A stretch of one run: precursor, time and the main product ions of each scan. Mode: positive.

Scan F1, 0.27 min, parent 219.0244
	(104.067, 100.0)
	(172.093, 82.7)
	(116.066, 63.0)
	(128.070, 32.3)
	(144.095, 28.3)
	(141.962, 22.1)
	(155.059, 22.1)
	(208.993, 19.7)
	(179.041, 18.1)
	(186.961, 17.3)

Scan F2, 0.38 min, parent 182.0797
	(182.080, 100.0)
	(136.074, 61.1)
	(165.053, 53.9)
	(159.967, 28.8)
	(141.955, 12.9)
	(123.043, 12.6)
	(166.054, 11.2)
	(137.077, 11.0)
	(91.052, 9.5)
	(113.964, 8.7)

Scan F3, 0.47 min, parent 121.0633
	(121.063, 100.0)
	(96.997, 10.4)
	(92.955, 6.6)
	(117.018, 6.6)
	(103.053, 6.0)
	(94.066, 5.4)
	(95.049, 4.8)
	(78.984, 4.2)
	(93.074, 3.4)

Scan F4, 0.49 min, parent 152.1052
	(121.063, 100.0)
	(152.105, 89.8)
	(122.065, 3.9)
	(146.999, 3.5)
	(82.013, 2.9)
	(109.996, 2.8)
	(148.018, 2.8)
	(128.013, 2.3)
	(134.982, 2.3)
	(135.002, 2.3)

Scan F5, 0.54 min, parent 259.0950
	(259.094, 100.0)
	(229.049, 15.4)
	(205.048, 8.0)
	(217.049, 8.0)
	(202.023, 7.9)
	(217.085, 6.8)
	(189.057, 6.3)
	(227.082, 6.1)
	(199.079, 5.5)
	(161.059, 5.5)

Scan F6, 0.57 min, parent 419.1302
	(409.102, 100.0)
	(286.081, 84.7)
	(85.027, 60.7)
	(145.047, 55.8)
	(203.020, 44.8)
	(127.037, 40.4)
	(323.062, 26.0)
	(263.039, 22.4)
	(341.076, 21.1)
	(185.012, 20.9)

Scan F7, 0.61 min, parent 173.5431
	(171.039, 100.0)
	(162.040, 43.6)
	(128.021, 17.7)
	(150.014, 15.6)
	(159.148, 15.2)
	(132.002, 13.5)
	(116.073, 11.8)
	(144.009, 11.4)
	(170.045, 10.4)
	(124.019, 9.7)

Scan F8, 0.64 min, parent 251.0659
	(251.066, 100.0)
	(234.951, 28.0)
	(201.021, 12.4)
	(116.068, 11.6)
	(85.961, 11.1)
	(127.037, 11.1)
	(136.070, 10.7)
	(97.027, 9.8)
	(198.956, 9.3)
	(246.022, 8.9)

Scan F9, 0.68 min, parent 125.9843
	(84.958, 100.0)
	(102.969, 24.7)
	(125.982, 8.2)
	(96.994, 7.6)

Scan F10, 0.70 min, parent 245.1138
	(245.116, 100.0)
	(229.084, 36.2)
	(189.054, 17.3)
	(85.063, 11.2)
	(226.074, 10.5)
	(142.076, 9.2)
	(187.041, 8.2)
	(154.073, 7.1)
	(187.016, 6.9)
	(242.071, 6.9)

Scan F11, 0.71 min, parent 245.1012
	(229.087, 100.0)
	(189.049, 41.1)
	(131.049, 36.8)
	(203.050, 33.1)
	(175.041, 24.5)
	(182.062, 23.3)
	(215.077, 23.3)
	(208.043, 19.6)
	(181.031, 18.4)
	(187.951, 16.0)

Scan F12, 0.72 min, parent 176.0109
	(176.012, 100.0)
	(152.030, 46.1)
	(156.958, 33.7)
	(124.999, 24.7)
	(130.095, 22.5)
	(150.011, 22.5)
	(158.002, 21.3)
	(161.036, 20.2)
	(159.002, 15.7)
	(132.961, 12.4)

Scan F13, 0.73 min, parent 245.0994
	(229.085, 100.0)
	(189.060, 86.0)
	(131.049, 23.3)
	(230.087, 23.3)
	(205.999, 20.2)
	(232.060, 17.1)
	(216.942, 15.5)
	(93.066, 15.0)
	(188.046, 14.5)
	(130.070, 14.0)

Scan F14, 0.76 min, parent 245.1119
	(245.113, 100.0)
	(229.085, 37.8)
	(189.052, 20.3)
	(190.057, 13.1)
	(134.948, 12.8)
	(144.057, 12.5)
	(222.081, 11.6)
	(159.038, 10.6)
	(171.056, 9.7)
	(187.045, 9.4)

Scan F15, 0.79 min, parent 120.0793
	(120.079, 100.0)
	(96.996, 12.6)
	(93.067, 5.6)
	(114.997, 4.6)
	(112.045, 4.4)

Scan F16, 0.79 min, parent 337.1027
	(337.105, 100.0)
	(335.133, 22.1)
	(160.059, 16.2)
	(218.987, 9.0)
	(269.032, 8.2)
	(314.924, 8.2)
	(316.058, 8.2)
	(116.067, 8.0)
	(144.099, 7.7)
	(213.033, 7.7)

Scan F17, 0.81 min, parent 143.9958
	(84.958, 100.0)
	(143.998, 45.4)
	(122.015, 13.8)
	(125.984, 12.3)
	(128.017, 12.3)
	(115.041, 11.5)
	(100.070, 10.0)

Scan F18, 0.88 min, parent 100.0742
	(100.075, 100.0)
	(88.020, 12.2)

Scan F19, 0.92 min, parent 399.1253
	(399.127, 100.0)
	(155.061, 7.1)
	(247.055, 6.9)
	(336.994, 6.7)
	(316.032, 6.5)
	(317.093, 6.3)
	(338.156, 6.3)
	(321.048, 6.1)
	(217.163, 5.8)
	(323.100, 5.8)

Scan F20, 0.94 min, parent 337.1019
	(337.103, 100.0)
	(312.913, 21.1)
	(216.043, 16.3)
	(322.300, 14.1)
	(174.094, 13.3)
	(175.017, 12.6)
	(322.846, 12.2)
	(256.822, 11.5)
	(306.849, 11.5)
	(290.898, 11.1)

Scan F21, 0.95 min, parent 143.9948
	(143.995, 100.0)
	(76.933, 32.5)
	(84.080, 31.2)
	(125.987, 26.0)
	(84.957, 22.1)
	(134.954, 18.2)

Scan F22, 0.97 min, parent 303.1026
	(303.104, 100.0)
	(301.121, 41.1)
	(259.095, 32.9)
	(260.100, 9.3)
	(259.023, 7.5)
	(281.917, 6.9)
	(210.091, 6.5)
	(144.150, 6.0)
	(156.064, 5.8)
	(245.890, 5.6)

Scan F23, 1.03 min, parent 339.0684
	(339.070, 100.0)
	(337.104, 18.2)
	(337.065, 7.3)
	(249.070, 4.8)
	(308.316, 4.6)
	(336.884, 4.6)
	(191.035, 4.2)
	(85.027, 3.7)
	(181.060, 3.7)
	(295.081, 3.6)

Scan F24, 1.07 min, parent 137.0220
	(137.020, 100.0)
	(133.982, 13.3)
	(115.971, 11.0)
	(117.957, 8.4)
	(127.037, 6.4)
	(121.064, 5.6)
	(124.975, 5.4)
	(109.029, 4.8)
	(126.973, 2.8)

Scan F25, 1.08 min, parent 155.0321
	(137.022, 100.0)
	(155.032, 60.9)
	(133.981, 22.7)
	(124.974, 9.3)
	(121.036, 9.0)
	(135.885, 8.7)
	(142.982, 7.3)
	(110.007, 7.0)
	(136.998, 6.7)
	(131.967, 5.2)

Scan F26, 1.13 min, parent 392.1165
	(127.038, 100.0)
	(375.093, 12.8)
	(105.033, 10.4)
	(371.032, 8.9)
	(151.041, 6.0)
	(128.041, 5.5)
	(365.087, 5.4)
	(343.058, 4.9)
	(229.051, 4.8)
	(239.025, 4.4)

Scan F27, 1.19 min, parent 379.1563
	(379.157, 100.0)
	(220.095, 26.0)
	(202.086, 10.2)
	(151.036, 6.4)
	(337.048, 5.1)
	(217.106, 4.5)
	(309.041, 3.3)
	(251.072, 3.3)
	(295.042, 2.6)
	(169.011, 2.4)

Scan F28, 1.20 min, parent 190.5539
	(179.045, 100.0)
	(160.078, 20.2)
	(188.057, 19.8)
	(171.047, 18.2)
	(159.076, 15.0)
	(113.019, 13.8)
	(179.111, 13.0)
	(180.049, 12.3)
	(125.974, 8.7)
	(122.068, 7.1)

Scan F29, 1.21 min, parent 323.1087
	(234.108, 100.0)
	(177.053, 75.5)
	(323.112, 63.5)
	(281.078, 29.9)
	(145.027, 20.4)
	(186.035, 17.3)
	(148.069, 16.4)
	(115.080, 14.5)
	(185.061, 13.5)
	(235.123, 12.3)

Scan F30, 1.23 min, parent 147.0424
	(147.043, 100.0)
	(126.042, 9.5)
	(84.966, 8.0)
	(119.047, 7.3)
	(112.026, 7.1)
	(97.004, 5.0)
	(124.007, 4.5)

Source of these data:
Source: Citrus sinensis
MS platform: maXis 4G
Preparation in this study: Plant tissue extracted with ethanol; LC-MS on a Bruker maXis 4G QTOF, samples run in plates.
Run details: material: Roots; hlb disease rating: 3; genotype: rootstock: Swingle; strain: Valencia
Dataset: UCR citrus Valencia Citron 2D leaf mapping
